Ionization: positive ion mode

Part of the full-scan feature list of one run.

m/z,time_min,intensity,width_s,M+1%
801.232,5.15,3.1e2,3,48
158.964,5.16,6.9e1,9,-
639.199,5.17,2.4e2,3,-
433.120,5.19,3.1e2,3,-
353.093,5.23,4.9e2,3,-
550.249,5.23,1.5e2,8,-
859.201,5.25,9.2e2,3,45
891.191,5.25,1.0e2,3,-
149.046,5.26,2.0e2,2,-
829.192,5.28,9.5e1,4,44
588.088,5.28,9.0e1,2,-
494.134,5.29,2.1e3,4,-
1038.182,5.29,1.0e2,4,80
493.122,5.29,4.6e3,2,-
985.270,5.29,2.3e3,3,48
495.149,5.29,6.2e2,4,20
492.139,5.29,1.2e2,4,-
331.090,5.29,9.9e1,6,-
757.209,5.30,7.8e1,4,34
955.268,5.31,2.9e2,3,45
215.188,5.31,1.4e2,2,-
492.131,5.31,1.3e2,5,-
463.126,5.32,1.6e3,3,28
845.221,5.34,1.7e2,3,52
835.269,5.40,1.2e2,4,-
520.241,5.40,8.4e1,9,40
158.967,5.42,6.6e1,16,-
659.205,5.46,2.2e2,3,-
831.246,5.50,5.4e2,3,43
493.142,5.51,4.0e2,4,31
771.223,5.52,1.4e2,5,55
515.162,5.52,1.0e2,3,-
745.208,5.52,8.1e1,2,52
689.216,5.53,1.5e3,3,36
719.227,5.53,3.6e2,3,37
714.211,5.53,7.3e1,3,-
671.204,5.53,6.7e1,5,-
801.233,5.56,2.7e2,3,-
835.279,5.56,8.6e1,5,-
433.251,5.58,8.4e1,4,-
158.965,5.59,6.6e1,9,-
659.207,5.63,3.4e2,3,43
599.315,5.65,9.3e1,3,-
801.233,5.67,4.6e2,4,48
567.178,5.70,1.2e2,4,24
741.212,5.70,8.6e1,5,-
689.215,5.72,1.5e3,4,35
158.967,5.72,8.3e1,11,-
579.146,5.72,7.5e1,9,-
771.224,5.73,1.7e2,6,46
213.152,5.77,1.6e2,4,17
141.963,5.83,9.2e1,38,-
687.205,5.98,6.5e1,5,-
211.138,6.00,2.3e2,4,14
113.967,6.02,6.9e1,45,-
699.201,6.05,1.6e2,4,-
659.207,6.06,1.6e2,5,42
775.218,6.06,9.0e1,6,45
671.209,6.11,7.3e1,5,-
689.218,6.12,2.8e2,6,-
113.966,6.17,6.5e1,6,-
823.348,6.22,7.3e1,3,65
287.063,6.27,7.2e1,4,-
689.222,6.30,1.4e2,5,38
430.140,6.30,7.1e1,3,41
481.323,6.34,1.1e2,5,32
301.257,6.34,7.2e1,5,-
195.145,6.44,7.5e1,6,-
158.966,6.51,1.0e2,55,-
141.963,6.51,9.8e1,43,-
549.312,6.65,7.7e1,7,-
158.966,6.71,9.0e1,18,-
113.967,6.81,7.7e1,65,-
113.969,7.00,6.3e1,10,-
599.311,7.03,6.5e1,6,-
497.158,7.04,8.6e1,3,-
331.086,7.09,5.8e2,7,22
711.377,7.12,2.7e2,4,-
527.163,7.13,3.5e2,7,30
266.066,7.15,8.2e1,7,-
301.075,7.17,6.4e1,7,-
383.160,7.18,1.3e2,9,25
195.142,7.19,2.2e2,8,-
713.388,7.19,2.1e2,7,42
679.461,7.19,6.7e1,3,-
275.203,7.20,7.1e2,8,-
710.379,7.20,6.0e2,7,71
293.215,7.20,5.2e2,8,23
351.221,7.20,2.7e2,8,-
364.140,7.20,2.5e2,9,31
505.356,7.20,7.5e1,4,-
149.136,7.20,8.6e1,9,-
497.152,7.24,6.9e1,7,-
527.163,7.33,2.1e2,9,-
158.966,7.35,9.8e1,45,-
266.068,7.53,9.7e1,7,-
718.428,7.54,6.8e1,4,-
165.130,7.56,9.1e1,8,-
613.316,7.56,8.8e1,6,28
612.304,7.57,1.1e2,5,-
147.120,7.57,8.2e1,9,-
307.096,7.59,9.7e1,5,-
366.157,7.60,9.2e1,9,-
307.092,7.63,9.7e1,5,-
353.238,7.64,2.6e2,10,27
719.420,7.64,1.1e2,9,-
213.154,7.64,8.8e1,10,-
507.376,7.64,6.3e1,7,-
714.410,7.64,5.4e2,9,-
295.232,7.64,5.0e2,10,25
715.414,7.64,4.1e2,9,36
598.323,7.64,3.2e2,5,-
195.141,7.64,3.2e2,10,-
599.333,7.64,2.0e2,4,33
385.176,7.64,1.2e2,10,24
149.136,7.64,1.1e2,10,16
507.371,7.64,7.5e1,4,-
277.222,7.65,2.6e2,11,-
271.088,7.69,7.3e1,6,-
269.089,7.70,9.6e1,4,-
238.071,7.73,1.5e2,7,-
279.098,7.73,1.2e2,5,-
482.240,7.74,3.2e2,6,-
161.135,7.74,3.1e2,10,15
483.246,7.74,1.8e2,6,25
269.093,7.74,1.4e2,8,-
197.158,7.74,1.4e2,10,-
485.251,7.74,7.0e1,5,-
179.144,7.75,4.0e2,8,-
271.093,7.75,9.6e1,8,-
180.151,7.75,6.8e1,10,-
301.263,7.89,1.0e2,4,-
568.327,7.97,7.6e1,10,-
257.235,7.99,6.3e1,5,-
549.313,8.01,4.3e2,13,38
531.307,8.01,9.3e1,4,-
638.246,8.02,1.4e2,13,62
301.259,8.02,1.3e2,13,24
567.325,8.03,2.3e2,12,-
158.965,8.23,1.1e2,57,-
158.963,8.42,8.6e1,3,-
113.967,8.54,7.9e1,218,-
141.963,8.74,1.2e2,99,-
158.966,8.96,1.0e2,15,-
790.403,9.01,6.4e1,5,-
474.259,9.06,1.1e2,7,-
432.247,9.07,1.5e2,15,-
418.230,9.19,1.5e2,18,-
474.255,9.19,1.3e2,12,39
486.106,9.19,7.2e1,12,-
387.183,9.20,1.1e3,16,32
466.231,9.20,1.8e2,15,29
404.214,9.20,1.8e2,15,34
105.072,9.20,1.6e2,16,-
409.170,9.20,1.2e2,16,-
121.067,9.20,1.0e2,15,15
267.129,9.20,8.0e1,16,27
790.388,9.21,1.0e2,15,-
121.068,9.22,1.2e2,8,12
158.965,9.27,8.1e1,15,-
158.966,9.37,9.2e1,28,-
141.963,9.76,1.2e2,100,-
158.966,9.85,7.9e1,90,-
183.084,9.96,1.4e2,14,21
112.018,9.98,6.6e1,78,-
415.218,10.16,7.7e1,14,-
415.223,10.16,7.6e1,5,-
460.278,10.19,7.0e1,4,-
354.278,10.20,1.1e2,12,-
700.370,10.20,6.7e1,5,-
705.340,10.21,8.1e1,9,-
366.151,10.21,9.1e1,4,-
677.389,10.21,6.9e1,9,-
498.326,10.28,6.5e1,6,-
261.228,10.41,1.5e2,12,-
353.274,10.42,6.9e2,17,25
694.409,10.42,3.5e2,17,43
497.318,10.42,3.1e2,16,31
699.364,10.42,3.0e2,8,42
659.372,10.42,2.9e2,17,34
730.295,10.42,2.8e2,17,54
367.154,10.42,1.9e2,17,-
705.343,10.42,1.5e2,5,70
335.265,10.42,1.3e2,17,21
704.343,10.42,1.1e2,4,-
366.154,10.42,1.1e2,13,39
677.382,10.42,1.1e2,11,-
708.419,10.42,7.5e1,3,-
367.651,10.42,7.3e1,3,-
476.284,10.54,3.7e2,11,34
699.363,10.54,8.2e1,5,-
518.329,10.59,1.1e3,16,30
520.290,10.60,1.9e2,9,28
335.268,10.69,1.0e2,3,-
731.300,10.69,7.7e1,7,-
699.365,10.70,9.4e1,8,-
367.150,10.70,8.0e1,3,-
354.285,10.70,7.6e1,4,-
335.265,10.74,9.7e1,4,-
113.969,10.79,6.4e1,8,-
278.227,11.01,6.4e1,10,-
277.221,11.06,3.3e2,16,22
141.964,11.09,9.3e1,48,-
505.265,11.11,8.4e1,7,-
277.225,11.15,8.2e1,5,-
522.351,11.17,1.3e2,4,-
337.280,11.17,8.1e1,8,-
487.249,11.24,8.7e1,5,32
505.261,11.25,1.3e2,10,34
537.305,11.26,1.1e2,5,-
334.250,11.26,9.8e1,4,-
333.248,11.26,4.0e2,16,25
261.225,11.26,7.1e1,7,-
560.388,11.27,8.7e1,6,-
546.370,11.27,8.0e1,17,-
478.298,11.31,9.2e2,17,26
337.279,11.31,9.9e1,7,-
354.278,11.34,6.3e1,4,-
520.342,11.36,2.1e3,17,31
522.311,11.36,3.6e2,6,-
497.320,11.43,1.3e2,16,-
633.205,11.43,8.2e1,15,-
635.214,11.43,6.3e1,16,-
353.275,11.44,3.3e2,23,23
579.291,11.44,2.3e2,15,33
497.314,11.44,1.3e2,5,-
537.306,11.44,1.0e2,8,42
261.227,11.45,7.7e1,22,-
560.387,11.45,6.8e1,7,-
537.312,11.46,1.1e2,21,40
522.296,11.47,3.2e2,9,36
507.277,11.48,6.2e1,11,-
112.018,11.51,8.8e1,94,-
336.270,11.52,6.2e1,9,-
479.303,11.55,1.3e2,5,-
335.264,11.64,3.1e2,16,28
507.283,11.64,9.5e1,4,-
507.277,11.64,9.3e1,5,-
532.356,11.65,7.0e1,10,38
279.237,11.71,1.8e2,14,-
579.300,11.71,7.0e1,11,-
597.315,11.83,1.0e2,14,37
337.280,11.84,1.6e2,17,-
141.962,11.86,8.0e1,8,-
141.965,11.89,8.9e1,10,-
423.338,11.95,7.1e1,11,-
445.325,11.97,1.1e2,9,20
357.271,11.97,1.3e2,14,-
401.296,11.98,1.7e2,15,26
440.366,11.98,1.6e2,11,25
396.339,11.98,1.3e2,13,-
445.321,11.98,1.0e2,15,21
291.261,11.99,6.9e1,14,-
335.275,12.01,3.1e2,10,-
424.368,12.01,9.4e1,13,-
141.966,12.01,7.7e1,4,-
433.245,12.02,9.1e1,18,36
454.301,12.03,3.7e2,14,-
366.329,12.08,9.6e1,9,-
528.417,12.08,8.2e1,13,-
484.392,12.09,1.3e2,13,-
410.354,12.09,1.1e2,11,-
496.345,12.10,1.0e3,14,30
380.337,12.10,1.2e2,11,-
498.373,12.11,1.0e2,3,-
440.369,12.12,1.5e2,4,30
379.314,12.12,1.3e2,14,-
410.359,12.13,1.3e2,5,-
366.335,12.15,8.5e1,3,-
141.966,12.15,7.3e1,5,-
522.364,12.18,3.7e2,13,33
498.367,12.25,7.6e1,5,-
141.964,12.27,8.3e1,10,-
141.962,12.34,7.4e1,7,-
141.967,12.36,8.6e1,5,-
141.967,12.70,7.3e1,4,11
429.329,12.76,7.8e1,16,-
141.963,12.79,7.6e1,16,-
429.323,12.80,6.2e1,4,-
139.992,12.85,6.5e1,21,-
509.296,13.06,6.2e1,7,-
509.307,13.09,7.2e1,6,-
338.286,13.14,6.9e1,6,-
417.245,13.23,9.1e1,7,-
417.248,13.29,1.1e2,13,33
435.260,13.29,7.9e1,12,-
338.284,13.31,7.7e1,16,-
139.992,13.31,6.9e1,14,-
337.280,13.35,2.8e2,18,-
417.252,13.39,9.3e1,8,-
141.969,13.40,6.4e1,6,-
448.263,13.49,6.3e1,4,-
302.983,13.54,9.2e1,6,-
448.270,13.54,8.5e1,5,-
541.191,13.55,6.8e1,8,-
448.260,13.57,7.0e1,4,-
484.284,13.65,6.7e1,18,-
1021.472,13.67,8.6e1,7,-
539.198,13.67,2.2e2,23,37
466.273,13.67,1.4e2,15,24
537.200,13.68,7.9e1,14,-
312.267,13.69,3.1e2,17,17
447.259,13.70,4.2e2,20,24
965.549,13.70,3.1e2,11,49
483.280,13.70,2.5e2,19,-
511.236,13.70,9.0e1,15,54
311.260,13.71,1.1e3,22,-
465.267,13.71,5.3e2,20,-
270.101,13.71,1.4e2,22,-
578.196,13.71,6.1e1,10,-
505.260,13.72,1.9e2,20,29
290.614,13.72,9.4e1,13,25
540.197,13.73,7.4e1,8,-
302.984,13.75,1.1e2,12,-
524.381,13.82,6.4e1,3,-
139.992,13.85,7.0e1,28,-
139.994,14.00,6.7e1,5,-
139.992,14.05,8.6e1,36,-
143.965,14.07,6.8e1,15,-
337.158,14.11,8.9e1,3,-
279.236,14.12,4.4e2,7,-
335.159,14.13,2.2e2,7,-
549.423,14.23,7.1e1,6,45
711.482,14.24,1.1e2,8,43
733.459,14.24,8.4e1,8,-
531.413,14.25,1.8e2,8,38
633.420,14.27,7.8e1,4,-
599.414,14.30,6.2e1,5,-
256.269,14.60,2.1e2,7,-
637.313,14.65,4.7e2,5,32
465.269,14.65,1.6e2,40,27
654.338,14.66,9.6e1,5,43
243.892,14.70,6.9e1,31,-
143.964,14.74,6.8e1,34,-
143.966,14.77,7.3e1,4,-
243.893,14.83,8.2e1,5,-
541.204,14.85,6.4e1,7,-
282.288,14.86,1.2e2,7,25
314.286,14.97,6.4e1,2,-
447.257,14.98,1.4e2,33,26
337.175,14.98,1.6e2,5,23
141.984,15.02,9.7e1,16,-
541.207,15.03,1.3e2,11,34
141.979,15.03,8.6e1,6,-
541.213,15.03,1.2e2,13,-
539.203,15.03,9.2e1,17,-
505.258,15.05,8.6e1,5,-
308.301,15.08,9.6e1,5,-
505.263,15.09,9.5e1,15,-
243.890,15.10,9.8e1,11,15
485.293,15.10,8.1e1,18,-
143.963,15.12,1.2e2,51,-
140.997,15.12,7.5e1,33,-
184.990,15.13,1.1e2,39,-
467.284,15.14,7.9e1,22,-
112.519,15.16,8.5e1,48,-
505.255,15.16,7.8e1,4,-
541.213,15.17,1.5e2,29,-
100.510,15.19,2.6e2,47,-
111.017,15.20,7.8e2,62,-
447.262,15.20,6.5e1,5,-
314.283,15.22,9.1e1,17,-
112.016,15.23,4.1e2,56,-
139.991,15.24,1.7e2,50,-
113.017,15.25,8.7e1,45,-
182.967,15.25,8.6e1,36,-
100.013,15.25,7.3e1,44,-
184.987,15.27,1.1e2,9,-
467.285,15.27,8.8e1,17,-
485.289,15.27,7.3e1,4,-
141.980,15.28,1.1e2,5,-
111.523,15.30,1.5e2,42,-
371.108,15.30,1.2e2,4,34
593.281,15.31,7.1e2,4,39
592.270,15.31,1.0e2,3,-
559.143,15.31,8.2e1,3,-
582.220,15.31,6.8e1,4,-
314.286,15.31,7.8e1,7,-
568.197,15.31,6.7e1,3,-
485.296,15.32,8.4e1,27,-
243.890,15.34,9.2e1,35,-
141.987,15.34,7.8e1,11,-
334.313,15.41,8.8e1,6,-
543.211,15.42,6.9e1,20,-
313.279,15.42,3.3e2,55,-
314.286,15.42,7.7e1,15,-
507.275,15.45,3.3e2,50,27
184.990,15.53,8.4e1,28,-
508.283,15.54,1.0e2,9,-
338.347,15.66,1.7e2,9,28
406.339,15.67,8.3e1,14,-
566.576,15.69,6.5e1,9,-
841.530,15.73,6.2e1,3,61
508.279,15.75,6.7e1,14,-
395.226,15.77,2.7e2,5,24
580.585,15.83,6.6e1,10,-
338.352,15.85,6.4e1,7,-
552.553,15.86,7.3e1,19,-
592.594,15.90,6.5e1,5,44
143.964,15.91,7.4e1,25,-
